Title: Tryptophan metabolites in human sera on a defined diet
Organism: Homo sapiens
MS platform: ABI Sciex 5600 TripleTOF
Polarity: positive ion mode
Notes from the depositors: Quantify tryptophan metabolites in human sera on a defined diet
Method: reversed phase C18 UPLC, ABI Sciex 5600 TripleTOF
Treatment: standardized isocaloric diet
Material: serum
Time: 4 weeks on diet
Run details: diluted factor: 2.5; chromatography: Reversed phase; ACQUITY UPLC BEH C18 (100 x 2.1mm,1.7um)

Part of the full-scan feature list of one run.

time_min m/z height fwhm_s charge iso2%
11.77 383.339 3.1e2 23 - -
11.77 261.176 2.3e2 14 - -
11.77 453.265 1.5e2 28 - -
11.77 301.109 1.2e2 11 - -
11.77 268.132 1.1e2 21 - -
11.77 411.826 9.6e1 18 - -
11.77 129.065 7.4e1 21 - -
11.81 463.369 5.4e2 16 - -
11.85 285.098 7.2e2 11 - -
11.85 499.312 7.1e2 14 - -
11.85 496.397 2.7e2 16 - -
11.85 371.360 2.7e2 51 - -
11.85 115.085 2.2e2 18 - -
11.85 187.079 1.9e2 57 - -
11.85 120.092 1.6e2 14 - -
11.85 167.088 1.4e2 28 - -
11.85 165.107 1.4e2 14 - -
11.85 422.319 1.1e2 23 - -
11.85 271.295 1.1e2 23 - -
11.85 223.086 1.1e2 11 - -
11.88 139.125 4.8e2 9 - -
11.88 123.127 7.3e1 18 - -
11.92 387.306 4.3e2 12 - -
11.92 210.133 2.2e2 21 - -
11.92 186.168 1.9e2 7 - -
11.92 199.116 1.4e2 39 - -
11.92 253.205 1.4e2 51 - -
11.92 169.138 1.2e2 28 - -
11.92 169.105 1.2e2 18 - -
11.92 113.043 1.0e2 18 - -
11.92 381.322 9.8e1 32 - -
11.92 171.096 8.2e1 23 - -
11.96 262.206 8.6e2 16 - -
11.96 255.185 5.2e2 18 - -
11.96 240.222 4.0e2 23 - -
11.96 193.142 3.4e2 21 - -
11.96 373.312 2.7e2 18 - -
11.96 205.179 1.8e2 32 - -
11.96 222.208 1.4e2 14 - -
11.96 187.167 1.3e2 21 - -
11.96 321.203 9.5e1 32 - -
11.96 84.050 8.1e1 28 - -
11.96 151.126 7.9e1 32 - -
12.00 358.339 5.4e2 21 - -
12.00 278.279 5.3e2 14 - -
12.00 277.172 5.3e2 14 - -
12.00 293.207 3.2e2 9 - -
12.00 153.105 1.5e2 34 - -
12.00 261.159 1.3e2 18 - -
12.00 239.262 1.1e2 18 - -
12.00 107.094 1.1e2 14 - -
12.00 137.109 9.1e1 44 - -
12.04 207.195 1.2e2 23 - -
12.04 85.001 6.7e1 28 - -
12.11 70.996 8.3e1 32 - -
12.15 309.166 8.6e2 16 - -
12.15 311.218 8.4e2 9 - -
12.15 285.097 1.1e2 14 - -
12.19 392.330 8.4e2 14 - -
12.19 359.282 5.6e2 18 - -
12.19 367.255 2.8e2 14 - -
12.19 191.126 2.1e2 14 - -
12.19 222.170 1.4e2 30 - -
12.19 309.202 1.1e2 18 - -
12.19 441.261 1.0e2 21 - -
12.23 177.073 8.1e2 12 - -
12.23 323.220 3.6e2 28 - -
12.23 404.317 2.2e2 12 - -
12.23 123.091 2.1e2 18 - -
12.23 411.294 1.8e2 9 - -
12.23 273.198 1.6e2 34 - -
12.23 167.124 1.5e2 28 - -
12.23 241.205 1.4e2 16 - -
12.23 352.352 1.4e2 23 - -
12.27 407.309 3.1e2 21 - -
12.27 307.187 1.7e2 37 - -
12.27 292.258 1.6e2 18 - -
12.27 267.189 1.1e2 23 - -
12.27 221.139 8.9e1 32 - -
12.27 296.327 8.8e1 23 - -
12.34 435.371 6.8e2 18 - -
12.34 484.354 6.7e2 14 - -
12.34 447.346 5.6e2 12 - -
12.34 357.344 5.6e2 25 - -
12.34 451.345 3.2e2 18 - -
12.34 365.236 3.1e2 16 - -
12.34 425.363 2.8e2 18 - -
12.34 140.081 1.6e2 39 - -
12.38 305.196 7.9e2 21 - -
12.38 415.372 6.9e2 11 - -
12.38 139.124 5.8e2 9 - -
12.38 155.121 5.3e2 11 - -
12.38 335.164 4.9e2 48 - -
12.38 256.251 4.7e2 11 1 -
12.38 341.134 3.3e2 90 - -
12.38 270.308 2.2e2 14 - -
12.38 377.278 1.7e2 25 - -
12.38 157.101 1.7e2 14 - -
12.38 213.134 1.5e2 46 - -
12.42 353.232 9.0e2 18 - -
